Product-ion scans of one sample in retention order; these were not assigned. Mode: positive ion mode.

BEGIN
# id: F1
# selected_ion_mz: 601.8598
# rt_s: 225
# m/z 相対強度
89.060 26.73
117.091 8.46
131.072 9.62
133.086 100.00
157.089 8.25
173.104 5.81
175.098 15.43
177.111 60.25
179.115 5.71
203.129 7.93
221.137 24.00
222.142 8.67
226.100 5.18
239.137 10.15
254.142 7.82
265.167 9.20
279.152 5.92
283.178 12.48
284.031 6.34
330.204 5.71
332.152 6.56
367.220 5.39
377.195 7.93
380.229 5.18
391.196 5.60
455.232 6.13
459.289 5.29
467.130 5.92
496.803 7.51
497.226 5.29
539.128 5.92
582.302 5.71
590.862 13.95
594.389 6.98
601.860 7.08
END

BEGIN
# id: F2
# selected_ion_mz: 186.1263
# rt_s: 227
# m/z 相対強度
145.966 10.69
162.928 10.11
163.113 100.00
164.111 6.68
165.114 16.60
181.123 45.24
182.125 11.07
END

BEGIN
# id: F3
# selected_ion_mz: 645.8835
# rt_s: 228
# m/z 相対強度
87.040 7.92
89.061 32.79
124.086 7.92
133.086 85.69
152.131 8.12
155.094 10.79
159.099 6.37
161.057 12.23
177.112 100.00
179.064 6.78
181.055 9.97
187.077 6.88
199.063 7.20
199.096 12.43
206.086 6.78
221.143 21.79
225.107 10.28
227.124 8.94
233.069 6.48
243.137 6.27
251.069 6.37
267.186 6.27
328.209 6.99
349.171 9.77
353.228 8.33
391.204 7.20
419.223 7.50
441.144 6.48
611.337 8.94
613.336 12.43
634.918 8.12
635.393 11.92
643.403 16.75
643.910 17.37
644.003 8.73
645.888 16.35
END

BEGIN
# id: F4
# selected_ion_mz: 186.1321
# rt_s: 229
# m/z 相対強度
89.042 7.73
125.035 12.77
127.072 4.54
127.090 8.57
132.960 11.77
133.099 6.38
145.102 14.62
163.112 65.87
164.111 7.90
167.066 7.06
167.105 6.56
181.124 27.22
186.128 100.00
END

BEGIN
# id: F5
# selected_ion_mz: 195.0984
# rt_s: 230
# m/z 相対強度
111.985 13.75
113.063 14.69
171.047 22.50
177.012 8.44
178.098 20.31
191.019 12.82
195.097 100.00
END

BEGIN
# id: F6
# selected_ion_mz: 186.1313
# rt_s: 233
# m/z 相対強度
89.045 3.50
93.035 4.18
95.021 7.48
99.063 4.57
109.064 8.65
113.024 5.34
117.073 6.61
127.092 13.99
128.952 8.16
136.081 5.83
139.080 8.75
139.107 6.81
145.102 28.47
146.109 6.81
153.954 4.47
163.061 4.08
163.115 92.72
164.113 8.84
167.140 5.34
169.113 4.08
176.118 2.24
181.125 66.85
182.132 11.76
186.129 100.00
END

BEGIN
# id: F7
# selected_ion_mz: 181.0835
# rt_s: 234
# m/z 相対強度
123.087 85.07
135.083 67.14
159.972 100.00
160.085 73.16
163.076 55.22
165.116 76.11
176.983 70.15
END

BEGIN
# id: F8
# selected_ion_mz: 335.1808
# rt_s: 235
# m/z 相対強度
139.035 8.30
145.099 3.44
195.066 9.92
202.139 9.11
203.090 8.50
211.056 5.67
241.085 12.95
273.147 8.30
298.177 9.72
310.114 10.73
317.179 10.93
331.210 6.68
333.151 8.91
335.180 100.00
END

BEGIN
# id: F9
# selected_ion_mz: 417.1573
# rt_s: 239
# m/z 相対強度
89.056 16.71
99.041 38.92
107.083 25.83
137.014 15.81
151.073 17.93
161.062 40.43
167.070 27.34
171.100 18.24
181.047 76.90
187.075 25.22
189.112 20.36
191.069 100.00
192.076 30.10
201.112 15.50
205.085 18.85
207.138 16.42
221.069 14.89
224.084 26.15
225.069 16.42
233.071 43.77
235.098 23.40
252.108 17.93
255.009 16.42
263.083 27.34
263.124 15.50
265.178 19.46
269.088 17.93
277.093 25.22
277.185 15.50
315.149 21.58
324.119 21.89
337.104 16.42
350.241 15.81
366.104 19.75
370.103 21.28
401.214 17.02
END

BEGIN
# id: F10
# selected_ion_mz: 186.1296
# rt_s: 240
# m/z 相対強度
99.060 3.63
107.051 3.04
125.987 3.17
127.089 3.69
128.091 5.50
129.095 2.98
145.104 12.82
161.099 4.72
163.115 100.00
163.966 3.23
164.117 10.03
169.123 2.59
181.056 2.72
181.124 26.54
182.122 5.89
186.130 67.19
END

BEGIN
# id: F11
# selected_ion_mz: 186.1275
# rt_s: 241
# m/z 相対強度
99.061 4.15
127.101 7.50
135.124 6.38
139.072 6.59
145.106 5.98
146.102 6.69
153.093 2.74
163.115 100.00
164.112 18.85
169.114 6.38
181.124 47.22
183.051 8.00
186.130 69.73
END

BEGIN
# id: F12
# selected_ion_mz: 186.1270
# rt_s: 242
# m/z 相対強度
79.021 2.21
97.049 3.28
98.967 3.28
109.102 4.47
117.068 2.83
121.066 2.94
127.093 12.18
135.085 2.32
145.098 3.23
146.101 2.83
151.100 3.34
158.122 3.51
163.047 2.04
163.114 100.00
164.117 11.61
165.115 5.32
169.084 2.89
181.125 24.06
181.955 3.17
182.127 5.10
END

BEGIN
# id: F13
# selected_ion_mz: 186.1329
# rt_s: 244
# m/z 相対強度
89.045 6.46
91.058 6.12
95.020 9.63
99.059 6.79
123.120 5.32
127.096 21.07
128.956 4.98
140.995 5.55
145.103 25.59
163.114 78.71
164.119 20.73
165.117 7.81
167.146 4.64
181.124 34.77
186.131 100.00
END

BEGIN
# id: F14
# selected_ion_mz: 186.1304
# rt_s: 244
# m/z 相対強度
93.036 4.65
95.089 3.59
97.049 2.40
99.065 4.16
109.099 5.08
120.048 4.51
123.116 2.47
127.095 14.16
143.110 3.24
145.102 17.33
151.111 5.50
162.940 3.38
163.114 100.00
163.171 3.45
164.115 15.43
165.116 3.45
169.119 4.79
179.128 3.10
181.124 36.23
186.131 96.29
END

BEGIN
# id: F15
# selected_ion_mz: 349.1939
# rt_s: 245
# m/z 相対強度
125.094 8.86
133.058 8.86
133.087 14.26
133.106 8.64
137.093 10.58
150.060 8.21
165.092 11.88
173.093 16.85
175.075 12.52
176.079 14.04
183.097 8.64
190.100 30.44
192.112 11.23
196.055 10.37
196.104 16.20
221.029 13.39
225.259 9.07
233.112 12.10
235.089 7.78
235.136 9.94
245.179 12.10
249.152 8.64
255.198 11.02
263.130 14.90
263.156 9.29
266.993 10.37
269.195 11.23
307.220 9.07
312.083 12.96
329.068 11.02
333.167 7.99
334.210 12.52
347.010 9.50
347.177 22.46
347.234 7.56
349.199 100.00
END

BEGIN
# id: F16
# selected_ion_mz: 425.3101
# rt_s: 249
# m/z 相対強度
101.053 15.94
115.076 15.94
117.090 100.00
127.069 19.37
156.106 27.20
157.088 19.06
159.114 23.13
175.069 22.82
175.132 53.14
176.135 21.57
193.074 20.31
205.083 16.57
209.078 18.44
209.157 20.62
227.177 15.32
233.174 50.00
235.079 19.06
237.145 33.13
242.109 18.13
245.057 16.88
289.178 15.94
297.111 15.00
303.185 14.68
309.227 21.57
331.215 19.37
347.228 13.44
349.183 15.63
367.058 16.57
371.223 14.06
372.703 15.94
403.146 17.19
405.177 12.81
409.251 21.57
410.252 13.12
411.265 12.81
423.244 31.89
END

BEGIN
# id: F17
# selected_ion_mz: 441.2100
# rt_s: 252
# m/z 相対強度
89.061 25.66
91.056 8.88
117.092 41.72
131.070 11.44
133.085 31.76
152.057 8.51
164.103 7.79
175.132 24.08
177.111 51.46
185.070 9.12
185.125 9.61
189.063 8.88
193.041 8.39
196.124 7.54
197.079 13.01
205.011 8.51
209.075 11.32
233.173 29.20
243.113 9.37
254.104 9.12
265.145 8.27
277.071 7.42
277.097 9.97
291.221 12.29
309.111 7.42
327.199 8.27
350.260 10.46
359.178 8.88
367.258 7.30
407.254 9.12
419.238 9.85
421.247 10.34
425.309 100.00
426.314 21.90
437.836 7.67
441.209 83.59
END

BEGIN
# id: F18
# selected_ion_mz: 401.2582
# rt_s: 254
# m/z 相対強度
125.091 55.16
134.092 71.04
135.079 48.60
141.064 44.88
143.101 48.60
155.079 42.08
157.085 34.60
161.055 58.88
165.055 73.84
167.109 53.28
169.117 62.64
171.100 42.08
174.065 36.46
203.142 52.36
208.084 42.08
210.123 76.68
213.117 100.00
227.133 83.20
228.127 39.26
229.154 90.72
262.083 38.34
273.191 71.04
283.143 33.66
285.213 52.36
299.028 54.24
307.089 44.88
317.084 45.80
329.967 46.76
350.195 34.60
364.207 41.12
367.254 62.64
381.228 43.00
382.177 48.60
382.325 37.40
385.184 44.88
399.248 39.26
END

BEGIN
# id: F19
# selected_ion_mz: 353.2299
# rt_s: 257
# m/z 相対強度
151.076 7.95
181.117 4.83
218.188 5.11
281.068 14.49
282.978 9.94
299.162 11.93
303.190 5.97
317.144 15.62
317.169 17.61
317.254 9.09
319.167 14.21
337.252 14.77
351.214 35.52
353.229 100.00
END

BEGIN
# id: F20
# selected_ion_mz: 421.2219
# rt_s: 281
# m/z 相対強度
127.110 16.58
137.058 18.57
157.105 17.71
184.106 6.29
195.133 10.57
201.047 15.71
203.106 16.58
209.050 15.43
233.113 25.44
234.121 27.71
239.129 8.29
240.234 79.74
241.109 11.15
241.227 14.86
251.137 14.86
253.102 11.43
266.058 8.86
268.170 10.86
278.203 13.43
280.177 14.00
281.187 14.00
283.163 14.00
302.095 11.71
315.121 9.14
323.128 10.86
323.198 11.43
373.410 10.86
385.164 13.71
399.144 8.57
402.245 10.86
404.287 16.00
405.226 20.86
419.240 25.44
419.275 24.85
421.225 100.00
END

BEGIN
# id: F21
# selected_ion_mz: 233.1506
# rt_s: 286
# m/z 相対強度
95.079 7.29
200.976 8.44
217.109 7.44
228.882 6.73
233.153 100.00
END

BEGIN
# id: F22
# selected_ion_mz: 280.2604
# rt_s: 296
# m/z 相対強度
95.090 10.79
100.052 11.32
119.086 19.21
125.129 20.53
141.089 12.37
156.112 12.89
175.037 8.16
184.206 15.53
200.040 10.79
208.040 9.21
212.996 9.74
219.140 16.05
234.068 5.26
251.061 12.63
253.180 7.63
254.978 7.89
260.240 11.58
261.021 8.16
262.150 16.32
278.249 11.58
278.291 11.32
280.261 100.00
END

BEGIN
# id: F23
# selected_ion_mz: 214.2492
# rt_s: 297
# m/z 相対強度
82.064 4.58
95.085 7.58
97.101 5.11
131.927 3.68
153.094 4.05
179.143 4.35
197.039 2.93
214.253 100.00
END

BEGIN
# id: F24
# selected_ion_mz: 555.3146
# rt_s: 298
# m/z 相対強度
89.056 19.92
97.064 25.20
99.085 28.96
125.097 27.44
133.084 20.68
135.082 27.81
143.108 25.56
171.101 22.94
177.109 24.44
179.145 25.93
184.076 18.42
184.126 20.30
193.159 18.42
227.125 27.81
233.145 21.06
239.157 22.56
245.149 34.20
249.122 21.42
263.065 21.06
267.165 22.18
281.188 22.56
283.153 18.80
300.244 25.20
321.216 30.83
377.977 19.18
384.217 28.56
395.197 19.18
397.255 25.20
457.101 21.42
459.269 25.56
466.223 20.68
504.293 24.82
539.383 19.54
553.261 34.20
553.348 33.08
555.314 100.00
END

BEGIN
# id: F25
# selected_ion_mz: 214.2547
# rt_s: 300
# m/z 相対強度
125.983 5.16
135.114 10.84
174.989 3.35
179.101 7.23
185.081 4.64
194.948 9.94
199.168 5.03
212.009 10.58
214.253 100.00
END

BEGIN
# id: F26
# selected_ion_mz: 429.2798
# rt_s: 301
# m/z 相対強度
99.045 5.37
101.022 7.06
106.073 6.16
108.088 4.07
133.098 5.07
143.102 7.75
165.131 4.47
179.104 6.46
187.155 5.37
189.092 5.17
193.083 7.06
199.143 4.28
203.142 4.57
223.128 9.94
235.175 5.07
241.104 3.88
245.111 5.17
255.115 4.97
259.127 4.87
263.236 5.96
275.194 7.16
291.210 3.88
317.176 5.57
326.072 5.07
334.137 4.77
371.217 4.77
388.239 6.66
393.275 4.97
410.285 5.27
411.273 4.47
412.271 4.17
415.233 5.87
416.244 4.17
426.320 4.97
427.238 4.17
429.281 100.00
END

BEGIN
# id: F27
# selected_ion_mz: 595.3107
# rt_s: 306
# m/z 相対強度
123.040 7.70
161.118 7.57
163.114 7.43
167.114 9.49
169.089 5.91
175.130 6.46
179.058 7.15
204.105 6.88
209.072 7.43
209.096 7.57
209.148 6.88
215.164 7.29
229.156 10.18
231.255 7.01
233.068 8.94
245.160 6.74
249.120 8.39
251.203 10.86
257.188 9.35
265.144 8.12
277.175 5.91
349.158 7.70
349.216 6.05
377.201 6.88
381.212 5.91
405.221 7.57
407.204 14.99
409.172 13.34
423.269 10.86
427.268 6.88
429.272 7.01
511.336 7.15
529.298 10.18
579.330 7.01
593.320 19.95
595.310 100.00
END

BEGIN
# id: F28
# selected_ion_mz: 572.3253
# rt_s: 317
# m/z 相対強度
98.981 9.91
107.083 7.12
120.962 7.37
125.052 6.61
169.022 6.48
171.100 9.02
177.109 16.39
183.095 7.88
190.085 7.12
203.010 8.26
207.057 7.50
219.177 7.24
227.128 26.93
245.140 13.22
246.037 7.12
246.138 8.26
247.047 6.99
257.140 7.12
267.010 9.66
281.172 10.80
289.145 100.00
290.145 18.93
292.136 8.01
318.157 8.01
382.242 7.75
383.220 8.51
387.203 9.02
387.241 22.74
406.249 6.86
413.238 7.75
429.251 7.24
497.026 18.55
539.316 23.38
553.350 8.51
556.298 6.86
557.336 20.08
END

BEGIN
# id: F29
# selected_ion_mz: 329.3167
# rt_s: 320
# m/z 相対強度
96.086 35.16
135.080 16.66
143.067 19.70
143.878 5.45
161.131 20.30
173.094 11.82
173.135 10.91
175.150 12.73
183.139 11.82
191.178 6.06
268.262 100.00
269.011 6.97
283.095 12.12
283.211 23.63
291.203 16.37
293.165 7.88
293.249 16.06
309.246 8.79
311.248 19.09
END

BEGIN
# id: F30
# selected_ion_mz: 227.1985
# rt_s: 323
# m/z 相対強度
111.041 17.26
127.113 30.35
153.957 19.65
179.142 28.58
180.106 37.50
210.159 29.17
211.210 19.05
227.199 100.00
END

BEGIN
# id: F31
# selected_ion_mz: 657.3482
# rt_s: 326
# m/z 相対強度
99.082 13.00
101.059 14.76
112.086 13.44
115.075 13.00
117.094 37.01
127.116 14.32
133.090 13.00
137.020 14.76
138.107 14.32
140.117 15.64
159.115 13.22
173.128 13.66
177.107 22.46
177.862 14.10
179.103 18.95
199.112 14.54
227.127 97.36
231.985 13.44
248.164 14.10
261.187 13.44
281.127 16.96
397.229 67.82
398.222 12.56
415.231 57.47
416.239 22.69
451.235 19.82
453.242 12.56
455.222 13.00
468.242 17.63
469.244 100.00
470.252 36.35
541.349 14.54
600.366 12.78
621.338 24.89
639.346 42.50
640.340 28.20
END

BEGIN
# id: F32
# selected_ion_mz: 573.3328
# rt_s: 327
# m/z 相対強度
89.063 35.91
111.079 39.77
118.081 22.78
123.078 25.88
125.060 22.01
135.098 22.78
142.942 30.88
167.096 27.03
171.102 34.38
183.111 29.35
183.140 22.40
200.115 23.94
209.114 25.10
211.143 25.88
227.125 84.96
227.168 22.40
228.132 55.22
229.143 25.10
261.182 42.09
282.185 29.74
283.107 21.62
289.143 100.00
333.174 27.42
373.219 24.71
382.241 22.78
383.224 22.01
385.229 47.88
386.224 59.47
399.247 54.44
401.225 33.59
415.228 39.38
416.231 26.25
537.306 36.30
538.346 22.78
555.313 36.67
556.326 44.80
END

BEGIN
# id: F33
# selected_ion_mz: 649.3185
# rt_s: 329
# m/z 相対強度
93.075 7.41
101.061 8.97
117.084 9.10
133.082 11.96
136.920 6.63
211.138 6.37
219.130 10.27
231.101 7.41
235.097 10.66
247.155 12.23
249.108 7.93
254.151 6.37
266.163 6.63
277.213 6.89
296.135 8.71
309.212 7.54
333.122 7.80
349.194 11.57
369.262 7.03
397.247 9.23
415.254 9.23
419.280 11.05
441.245 8.71
447.283 6.76
451.260 8.45
462.234 8.97
463.215 16.26
486.306 7.41
505.351 10.02
601.368 6.89
604.985 6.63
632.363 8.45
646.024 9.36
647.338 7.15
647.366 8.45
649.319 100.00
END

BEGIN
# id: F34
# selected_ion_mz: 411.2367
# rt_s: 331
# m/z 相対強度
127.145 30.37
132.103 4.64
149.025 18.98
151.151 16.88
166.120 23.63
175.032 17.30
177.136 20.25
183.102 20.25
187.113 25.32
189.106 27.86
227.119 20.25
228.925 18.57
267.088 16.03
275.151 4.64
285.116 24.48
301.106 15.19
315.095 21.09
329.211 8.44
339.181 13.93
377.262 6.33
378.250 21.52
383.255 8.86
393.253 20.25
411.242 100.00
END

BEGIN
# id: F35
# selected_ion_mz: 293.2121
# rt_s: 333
# m/z 相対強度
83.047 22.38
95.096 4.58
116.052 18.32
133.086 19.14
140.045 17.79
161.095 21.56
197.197 11.59
233.147 8.62
239.124 12.67
247.128 13.48
256.263 9.16
275.198 16.98
276.151 14.28
277.230 13.21
293.214 100.00
END

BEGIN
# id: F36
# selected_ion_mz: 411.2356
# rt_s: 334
# m/z 相対強度
81.044 3.03
91.053 9.41
111.080 6.22
118.093 9.75
119.086 13.28
121.099 4.54
123.077 10.93
132.102 7.90
157.010 11.09
182.038 3.03
183.119 12.94
191.104 7.56
191.173 2.02
201.075 7.40
209.121 8.40
236.130 6.38
241.191 8.74
249.180 10.93
258.270 10.93
276.966 6.89
299.194 9.08
301.099 8.40
305.376 5.21
325.146 3.36
339.215 7.23
341.209 9.24
341.248 9.24
343.257 5.38
367.179 4.37
375.254 13.95
378.012 5.04
383.133 7.06
384.784 3.03
395.356 3.03
396.157 9.75
411.237 100.00
END

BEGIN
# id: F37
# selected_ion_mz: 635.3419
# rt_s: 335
# m/z 相対強度
125.097 4.39
133.086 4.65
157.124 3.97
166.097 4.06
175.095 3.72
175.138 4.48
176.115 4.73
177.111 6.59
227.128 7.27
230.138 5.16
249.108 7.78
256.180 4.06
281.028 3.72
282.973 4.73
283.110 4.31
286.177 4.06
293.201 4.48
308.140 4.14
350.016 3.72
375.245 5.07
378.670 5.07
409.220 6.43
425.241 4.31
443.303 3.89
447.221 5.58
463.265 3.89
475.228 4.14
475.290 5.49
595.057 5.24
597.394 4.31
601.382 5.07
617.370 3.89
633.329 7.78
633.368 8.62
633.435 4.99
635.341 100.00
END

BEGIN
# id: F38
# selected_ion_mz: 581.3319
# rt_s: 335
# m/z 相対強度
99.048 5.47
101.060 6.87
111.079 4.78
125.060 7.17
133.086 7.86
139.113 4.58
177.124 5.08
195.096 8.46
207.099 7.56
235.164 5.37
245.119 7.26
258.275 5.47
267.124 4.78
273.016 4.97
278.167 5.17
309.131 5.77
311.138 5.17
326.009 5.08
339.202 6.77
371.269 4.68
373.252 4.78
387.232 8.06
393.227 11.15
399.245 6.67
401.273 4.68
402.307 5.67
421.219 11.64
422.221 4.68
423.222 5.27
425.198 6.37
439.168 5.57
441.253 5.47
578.295 4.88
578.342 4.97
579.354 15.72
581.330 100.00
END

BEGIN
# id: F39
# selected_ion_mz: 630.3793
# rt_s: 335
# m/z 相対強度
133.107 28.08
139.074 35.08
169.159 25.98
171.099 36.50
189.113 77.20
227.126 100.00
228.126 24.21
243.145 21.75
245.145 20.00
253.151 21.40
269.195 25.61
271.123 23.16
284.151 21.40
301.088 20.70
326.244 21.06
349.182 24.56
369.226 49.46
371.232 27.03
387.241 26.66
395.293 21.40
398.219 23.86
405.233 21.75
415.233 33.69
423.235 34.74
425.249 69.82
427.249 22.80
439.252 21.06
441.245 32.64
442.264 28.42
455.229 20.00
472.350 23.51
567.209 20.35
593.319 29.13
595.354 26.66
612.344 26.66
613.355 45.97
END

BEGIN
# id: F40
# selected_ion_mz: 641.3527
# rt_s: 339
# m/z 相対強度
97.062 8.33
107.088 10.10
117.087 9.78
123.077 8.17
163.109 21.00
164.122 10.42
169.109 8.33
170.091 8.65
177.108 9.45
177.131 11.06
183.176 10.58
189.117 19.07
210.117 10.25
227.084 9.61
227.129 100.00
229.158 8.65
255.123 8.65
281.134 13.31
283.153 11.86
317.140 10.58
363.093 8.33
384.256 10.74
397.216 34.13
415.241 14.59
435.225 13.46
435.334 10.25
437.314 10.58
453.250 35.25
454.260 12.66
467.357 9.30
554.299 9.14
623.335 24.19
624.344 29.96
625.337 16.99
638.370 10.42
639.325 9.61
END

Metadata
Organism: Homo sapiens
MS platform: maXis
Preparation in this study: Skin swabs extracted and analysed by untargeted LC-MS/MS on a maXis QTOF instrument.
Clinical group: healthy
Material: skin swab
Project: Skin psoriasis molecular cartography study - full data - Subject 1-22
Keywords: Skin, Psoriasis
Accession: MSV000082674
